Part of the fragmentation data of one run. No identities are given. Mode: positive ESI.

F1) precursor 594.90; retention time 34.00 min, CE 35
433.05 100
287.15 30

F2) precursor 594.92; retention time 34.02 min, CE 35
433.00 100
287.14 31
448.95 2

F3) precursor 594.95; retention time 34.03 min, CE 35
433.01 100
287.13 30

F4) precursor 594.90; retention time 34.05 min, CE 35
433.04 100
287.15 30

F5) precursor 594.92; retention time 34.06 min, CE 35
433.01 100
287.15 30

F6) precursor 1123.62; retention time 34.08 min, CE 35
1065.57 100
1066.65 64
1105.65 24
1067.66 19
1106.67 13
994.47 7
995.54 5
1107.64 5
1095.62 4
1037.66 4
1038.61 3
898.53 2
863.57 2

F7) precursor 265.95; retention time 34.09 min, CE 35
249.17 100

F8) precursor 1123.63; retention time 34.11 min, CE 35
1065.66 100
1066.64 54
1105.61 23
1067.61 21
1106.67 15
994.56 8
995.61 5
1107.77 4
1037.58 4
1095.65 3
863.51 2
1038.72 2
1096.70 2

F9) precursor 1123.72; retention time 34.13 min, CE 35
1065.66 100
1066.62 59
1105.66 21
1067.66 18
1106.68 14
994.57 8
1107.76 5
1095.67 4
995.60 4
1037.63 4
1096.68 3
1038.66 2
863.50 2

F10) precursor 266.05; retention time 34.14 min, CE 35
249.03 100

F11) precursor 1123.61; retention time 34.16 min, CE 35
1065.62 100
1066.65 63
1105.66 22
1067.59 19
1106.65 14
994.53 6
1107.73 5
995.60 4
1037.67 4
1096.60 3
1095.62 3
1038.58 3
863.35 3

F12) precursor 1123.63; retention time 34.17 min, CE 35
1065.66 100
1066.66 62
1105.67 26
1067.62 19
1106.67 15
994.57 8
1107.64 5
995.52 4
1095.64 4
1037.64 4
1096.69 3
1038.69 2

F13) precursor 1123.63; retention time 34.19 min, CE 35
1065.61 100
1066.60 65
1105.64 25
1067.67 21
1106.68 16
994.53 8
1107.70 5
995.57 4
1037.60 4
1095.58 4
1038.58 3
996.70 2
863.40 2

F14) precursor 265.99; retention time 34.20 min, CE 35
249.16 100

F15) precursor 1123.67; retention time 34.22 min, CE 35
1065.68 100
1066.60 57
1105.64 22
1067.62 21
1106.66 17
994.53 7
1107.68 5
995.59 4
1037.67 4
1095.57 3
863.47 3
1096.78 3
1038.66 2
864.37 2

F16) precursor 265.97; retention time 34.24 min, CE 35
249.06 100

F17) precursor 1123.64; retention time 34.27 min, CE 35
1065.61 100
1066.62 61
1105.64 23
1067.63 17
1106.66 15
994.58 8
1107.69 5
995.65 4
1095.67 4
1037.70 3
863.47 3
898.54 2
1038.68 2

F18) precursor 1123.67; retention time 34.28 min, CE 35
1065.61 100
1066.64 61
1105.61 22
1067.67 17
1106.65 16
994.55 6
1107.77 5
1095.68 5
995.51 4
1037.69 3
863.43 2
1038.61 2

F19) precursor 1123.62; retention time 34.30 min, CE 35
1065.64 100
1066.66 64
1105.64 27
1067.63 21
1106.68 16
994.63 9
1107.72 5
995.62 5
1037.67 4
1095.66 3
1038.67 3
1096.69 2

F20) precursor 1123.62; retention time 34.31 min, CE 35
1065.64 100
1066.64 59
1105.63 21
1106.64 18
1067.64 17
994.62 7
995.62 5
1107.78 4
1037.61 4
1095.68 4
863.49 2
1038.65 2
1096.61 2

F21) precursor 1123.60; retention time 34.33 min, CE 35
1065.63 100
1066.63 55
1105.69 20
1067.64 18
1106.64 14
994.55 9
1107.72 5
995.65 4
1095.61 4
1038.65 3

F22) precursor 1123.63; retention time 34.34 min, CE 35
1065.60 100
1066.66 58
1105.63 23
1067.65 18
1106.68 15
994.61 8
995.57 5
1107.76 5
1095.60 4
1037.65 4
1038.67 2
1096.65 2

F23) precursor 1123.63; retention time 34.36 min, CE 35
1065.59 100
1066.60 59
1105.65 23
1067.64 20
1106.73 16
1107.68 5
994.57 5
1095.55 4
995.61 4
1037.56 4
863.56 3
1096.65 3
1038.60 2

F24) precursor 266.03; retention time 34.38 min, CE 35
249.15 100

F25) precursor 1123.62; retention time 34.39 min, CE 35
1065.65 100
1066.63 60
1105.64 24
1067.60 20
1106.64 14
994.60 9
1107.68 5
995.55 4
863.32 4
1095.61 3
1037.62 3
1096.71 3
1038.61 2

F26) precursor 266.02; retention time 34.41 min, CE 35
249.10 100

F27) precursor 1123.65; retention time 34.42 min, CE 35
1065.65 100
1066.64 57
1105.69 22
1067.74 20
1106.67 16
994.58 10
1107.75 6
1095.68 3
1096.64 3
995.57 3
1037.65 2
863.48 2
1038.56 2

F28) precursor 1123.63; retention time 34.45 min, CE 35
1065.65 100
1066.65 59
1105.61 22
1067.67 19
1106.70 17
994.49 8
1107.71 5
995.55 4
1095.75 4
1037.67 3
1096.71 2
1038.72 2
863.50 2

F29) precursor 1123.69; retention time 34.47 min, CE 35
1065.63 100
1066.64 58
1105.66 21
1067.61 19
1106.63 13
994.56 7
1107.71 5
995.60 4
1095.67 3
1037.70 3
1096.67 2
864.50 2
863.49 2

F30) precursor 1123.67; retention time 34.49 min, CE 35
1065.67 100
1066.63 57
1105.61 22
1067.69 18
1106.66 16
1107.61 6
994.62 4
995.61 4
1038.62 3
1096.81 3
1095.65 3
1037.64 3
898.70 2

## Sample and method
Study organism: Lotus japonicus
Mass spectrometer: LTQ-FT (Thermo Fisher Scientific)
Sample: organism: Lotus japonicus; ecotype: MG-20; tissue: stem
Study: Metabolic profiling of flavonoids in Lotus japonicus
